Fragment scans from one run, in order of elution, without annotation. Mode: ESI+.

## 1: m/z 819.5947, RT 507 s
> 20 %: 337.234 631.490 819.594
5–20 %: 283.263 505.349 563.354
≤ 5 %: 211.094 227.127 663.441

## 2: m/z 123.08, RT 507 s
> 20 %: 123.080
≤ 5 %: 102.064

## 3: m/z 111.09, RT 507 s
> 20 %: 111.092
≤ 5 %: 102.956

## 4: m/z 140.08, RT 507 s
> 20 %: 116.972 122.071 140.082
5–20 %: 123.092

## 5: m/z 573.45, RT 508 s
> 20 %: 261.146 317.208 573.447
5–20 %: 289.178
≤ 5 %: 275.161

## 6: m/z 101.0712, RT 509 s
> 20 %: 101.035 101.071 101.108
5–20 %: 101.079

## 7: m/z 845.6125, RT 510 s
> 20 %: 547.359 657.506 845.610
5–20 %: 227.128 321.239
≤ 5 %: 109.101 125.096 189.112 211.094 319.224 335.220 337.236 561.341 843.583

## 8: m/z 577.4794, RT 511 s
> 20 %: 321.239 577.480
5–20 %: 227.200 228.204

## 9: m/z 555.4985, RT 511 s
> 20 %: 105.070 107.086 109.101 111.117 119.086 121.101 123.117 133.101 135.117 137.096 137.132 141.127 147.117 149.133 151.111 155.143 161.132 163.148 165.128 175.149 179.143 189.163 193.158 245.225 263.236 281.247
5–20 %: 125.096 253.251

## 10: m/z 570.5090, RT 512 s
> 20 %: 183.138 251.237 279.231
5–20 %: 109.101 121.101 123.117 135.117 141.127 153.127 169.158 233.226 243.211 261.221
≤ 5 %: 107.086 125.096 137.133 139.111

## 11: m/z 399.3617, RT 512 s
> 20 %: 109.065 109.101 121.101 149.132 163.148 177.127 303.304 381.352 399.362
5–20 %: 107.086 111.117 119.086 123.080 123.117 133.101 135.117 137.132 145.101 159.116 161.132 163.112 177.163 187.148 191.179 213.164 241.193 255.213 341.322

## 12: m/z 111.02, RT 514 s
> 20 %: 111.092
≤ 5 %: 110.072 111.044 111.055 111.068

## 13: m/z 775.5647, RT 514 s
> 20 %: 519.329 587.463 775.568
5–20 %: 293.208 477.319 505.349 615.495 757.553
≤ 5 %: 183.063 211.094 227.128 321.239 491.295 522.593 565.480 597.489

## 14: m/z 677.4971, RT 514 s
> 20 %: 211.094 677.498
5–20 %: 227.127 239.124 421.254 467.407 505.347 533.377
≤ 5 %: 109.101 155.142 189.111 230.248 249.108 266.761 337.230 376.858 439.375 489.388 640.983

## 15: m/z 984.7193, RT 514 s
> 20 %: 984.714
5–20 %: 101.060 115.075 117.091 125.096 145.101 319.227 330.219 340.821 380.950 431.111 520.006 543.701 656.497 672.491 688.484 854.575 882.607

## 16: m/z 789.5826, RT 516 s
> 20 %: 615.494 789.583
5–20 %: 197.078 335.219 491.333 533.345 771.572
≤ 5 %: 135.117 175.096 213.112 319.225 321.238 337.235 351.214 475.341 515.331 532.334 575.505 597.487 629.474 631.494

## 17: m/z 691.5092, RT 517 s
> 20 %: 209.078 281.098 377.266 449.285 561.375 575.390 691.512
5–20 %: 207.099 221.115 293.173 309.203 319.223 333.167 337.234 349.235 355.284 435.272 461.360 463.303 473.325 477.318 487.337 589.404 603.424
≤ 5 %: 181.047 433.328 505.346 631.455

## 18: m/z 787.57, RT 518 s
> 20 %: 319.224 531.328 613.479 787.568
5–20 %: 491.334
≤ 5 %: 197.079 213.111

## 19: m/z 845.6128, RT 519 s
> 20 %: 715.475 845.612
5–20 %: 227.127 335.218 561.341 657.507
≤ 5 %: 112.961 158.861 183.209 220.985 358.283 368.357 442.289 589.381 603.381 673.494 757.516 783.615

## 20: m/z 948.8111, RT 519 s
> 20 %: 213.007 214.986 229.001 247.012 254.963 267.090 601.485 769.671
5–20 %: 197.012 232.996 240.983 254.999 256.977 268.978 270.993 281.105 283.084 297.100 325.077 339.057 339.093 435.277 493.266
≤ 5 %: 198.991 299.080 577.357

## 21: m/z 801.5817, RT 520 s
> 20 %: 319.224 545.344 613.479 801.584
5–20 %: 227.127 505.349
≤ 5 %: 125.096 211.094

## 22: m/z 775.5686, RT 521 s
> 20 %: 587.464 775.569
5–20 %: 211.094 293.207 321.240 477.316 505.348 519.329 615.496
≤ 5 %: 125.096 189.113 227.127 307.221 491.298 547.363

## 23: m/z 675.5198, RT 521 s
> 20 %: 321.239 447.307 587.464 675.515
5–20 %: 355.283 419.275 559.431
≤ 5 %: 109.101 211.206 265.177 293.208 320.227 335.181 337.271 377.265 383.315 475.336 547.469

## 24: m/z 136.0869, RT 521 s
> 20 %: 109.076 136.087
5–20 %: 119.060
≤ 5 %: 107.060

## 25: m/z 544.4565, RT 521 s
> 20 %: 109.101 127.112 155.143 243.159 271.190 299.222 355.284 383.314 411.347 439.377 527.389
5–20 %: 111.117 123.116 211.205 265.850 373.219 447.355 467.408

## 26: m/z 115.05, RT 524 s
> 20 %: 115.050 115.076 115.087 115.095 115.123

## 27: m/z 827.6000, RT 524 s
> 20 %: 319.224 639.495 827.600
5–20 %: 227.128 531.365 545.343
≤ 5 %: 109.102 125.096 135.117 211.095 333.204 543.331 655.494 773.731

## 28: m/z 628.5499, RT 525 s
> 20 %: 109.101 313.273
5–20 %: 107.086 111.117 121.101 123.117 133.101 137.132 147.117 161.132 239.237 245.226 263.237 337.274 355.283 451.379 467.371 575.503
≤ 5 %: 119.086 135.117 149.132 163.148 229.143 341.305 593.511

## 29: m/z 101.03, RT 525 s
> 20 %: 101.035 101.071 101.079 101.108
5–20 %: 101.061

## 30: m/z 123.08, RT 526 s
> 20 %: 123.079 123.092
5–20 %: 123.066
≤ 5 %: 123.117

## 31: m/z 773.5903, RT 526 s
> 20 %: 319.224 517.349 613.479 773.588
5–20 %: 475.340 477.356 615.494
≤ 5 %: 455.372

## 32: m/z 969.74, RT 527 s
> 20 %: 655.490 671.484 673.500 969.734
≤ 5 %: 319.225 335.220 337.235 657.505 672.488

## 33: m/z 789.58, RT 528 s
> 20 %: 491.333 533.344 615.496 789.584
5–20 %: 197.079 321.239
≤ 5 %: 213.112 284.293 285.298 351.212

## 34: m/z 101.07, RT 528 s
> 20 %: 101.035 101.071 101.108
5–20 %: 101.061 101.079

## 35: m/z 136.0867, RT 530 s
> 20 %: 109.076 136.087
5–20 %: 119.060
≤ 5 %: 107.061

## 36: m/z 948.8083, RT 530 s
> 20 %: 213.007 214.985 229.001 247.012 254.963 254.999 281.105 325.077 601.485 769.671
5–20 %: 197.011 198.991 232.995 240.983 256.978 267.089 268.977 270.993 274.989 283.084 297.100 299.079 339.092 435.276 449.292 493.263 577.359
≤ 5 %: 248.990

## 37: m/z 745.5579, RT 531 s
> 20 %: 335.219 615.420 629.438 745.559
5–20 %: 207.099 209.078 333.167 409.331 431.315 489.318 503.332 527.371 657.480
≤ 5 %: 281.098 319.224

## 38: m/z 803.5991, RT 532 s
> 20 %: 505.349 547.360 615.495 803.600
5–20 %: 211.094 321.239
≤ 5 %: 109.101 125.096 189.112 227.127 249.109 413.265 483.368 519.330 533.383

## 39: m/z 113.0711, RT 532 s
> 20 %: 113.071 113.090 113.107
5–20 %: 113.060 113.084

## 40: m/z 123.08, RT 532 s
> 20 %: 123.079
≤ 5 %: 102.145

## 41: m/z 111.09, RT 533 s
> 20 %: 111.092
≤ 5 %: 110.072 111.055 111.068

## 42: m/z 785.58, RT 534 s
> 20 %: 319.224 529.349 613.479 785.589
5–20 %: 489.354
≤ 5 %: 109.101 467.372

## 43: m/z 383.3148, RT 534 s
> 20 %: 109.101 123.117 383.316
5–20 %: 111.117 137.132 206.250 211.205 231.823 295.360 320.930

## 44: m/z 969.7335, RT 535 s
> 20 %: 319.224 655.490 673.499 839.599 853.613 969.733
5–20 %: 489.282 501.357 503.371 541.351 543.362 555.368 557.380 559.362 615.391 629.412 639.497 653.471 671.485 685.475 687.477 727.511 741.529 755.546 769.562 797.589 951.725
≤ 5 %: 545.345

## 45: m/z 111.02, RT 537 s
> 20 %: 111.092
≤ 5 %: 110.071 111.044 111.055 111.068

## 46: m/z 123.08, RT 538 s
> 20 %: 123.079 123.092
5–20 %: 123.067
≤ 5 %: 123.117

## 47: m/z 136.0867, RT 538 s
> 20 %: 109.076 136.087
5–20 %: 119.061
≤ 5 %: 121.064

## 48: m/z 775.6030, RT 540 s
> 20 %: 519.364 615.494 775.603
5–20 %: 321.239 477.354
≤ 5 %: 337.235 367.209 455.374 491.334

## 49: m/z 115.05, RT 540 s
> 20 %: 115.050 115.087 115.095
5–20 %: 115.076 115.123

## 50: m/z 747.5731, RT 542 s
> 20 %: 309.278 310.281 617.437 631.454
5–20 %: 181.047 237.109 253.068 283.262 309.131 337.234 411.346 433.329 505.352 645.470 747.574
≤ 5 %: 319.224 463.300

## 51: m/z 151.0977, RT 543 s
> 20 %: 110.072 111.079 151.098
5–20 %: 109.076 124.087 134.071
≤ 5 %: 107.086

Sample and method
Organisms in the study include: Homo sapiens, Felis catus
Acquired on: qExactive
Study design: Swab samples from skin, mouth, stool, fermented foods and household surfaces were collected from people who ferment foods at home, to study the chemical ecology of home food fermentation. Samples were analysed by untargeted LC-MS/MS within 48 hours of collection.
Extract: 70% methanol swab extract
Method: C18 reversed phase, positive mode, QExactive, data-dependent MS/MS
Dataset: Fermentation Festival Samples GNPS
